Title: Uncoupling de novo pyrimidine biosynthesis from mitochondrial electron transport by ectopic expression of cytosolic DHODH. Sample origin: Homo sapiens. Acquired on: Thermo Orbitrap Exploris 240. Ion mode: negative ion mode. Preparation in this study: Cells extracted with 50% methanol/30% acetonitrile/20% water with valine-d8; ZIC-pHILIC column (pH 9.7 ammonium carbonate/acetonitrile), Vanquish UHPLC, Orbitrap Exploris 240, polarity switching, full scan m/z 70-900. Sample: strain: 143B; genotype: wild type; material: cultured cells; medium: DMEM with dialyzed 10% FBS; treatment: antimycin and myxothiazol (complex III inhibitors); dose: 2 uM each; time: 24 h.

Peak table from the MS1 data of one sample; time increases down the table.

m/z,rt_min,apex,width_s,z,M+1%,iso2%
234.895,16.00,2.4e5,29,-,-,-
84.009,16.00,2.1e5,48,-,-,-
184.961,16.00,2.0e5,16,-,-,-
212.913,16.02,4.2e5,27,-,-,-
61.001,16.03,4.7e5,5,-,-,-
226.863,16.05,4.4e5,36,-,-,-
388.876,16.05,1.9e5,20,-,-,-
83.025,16.06,7.5e5,4,-,-,-
68.014,16.06,3.7e5,7,-,-,-
630.786,16.06,2.6e5,10,-,-,-
281.161,16.06,2.0e5,30,-,-,-
134.036,16.06,1.0e5,8,-,-,-
416.866,16.08,8.1e5,30,-,-,-
60.986,16.08,5.3e5,7,-,-,-
234.936,16.08,1.8e5,35,-,-,-
199.134,16.08,1.4e5,13,-,-,-
430.993,16.10,1.4e5,9,-,-,-
60.968,16.10,1.4e5,7,-,-,-
281.249,16.10,1.3e5,11,-,-,-
410.858,16.11,3.8e5,17,-,-,-
586.823,16.11,2.4e5,7,-,-,-
78.959,16.13,5.0e5,10,-,-,-
614.812,16.13,3.2e5,19,-,-,-
166.994,16.13,1.8e5,6,-,-,-
61.006,16.13,1.6e5,17,-,-,-
153.229,16.13,8.5e4,8,-,-,-
60.987,16.14,5.2e5,4,-,-,-
239.140,16.14,2.2e5,77,-,-,-
185.118,16.14,2.1e5,26,-,-,-
60.981,16.14,1.8e5,8,-,-,-
61.000,16.16,6.8e5,4,-,-,-
592.830,16.16,3.7e5,37,-,-,-
106.041,16.17,8.5e5,6,-,-,-
109.041,16.17,7.0e5,7,-,-,-
252.905,16.17,2.4e5,34,-,-,-
185.082,16.17,1.2e5,9,-,-,-
94.981,16.19,3.6e5,9,-,-,-
199.098,16.19,1.4e5,8,-,-,-
129.092,16.22,1.5e5,7,-,-,-
254.929,16.24,1.8e5,7,-,-,-
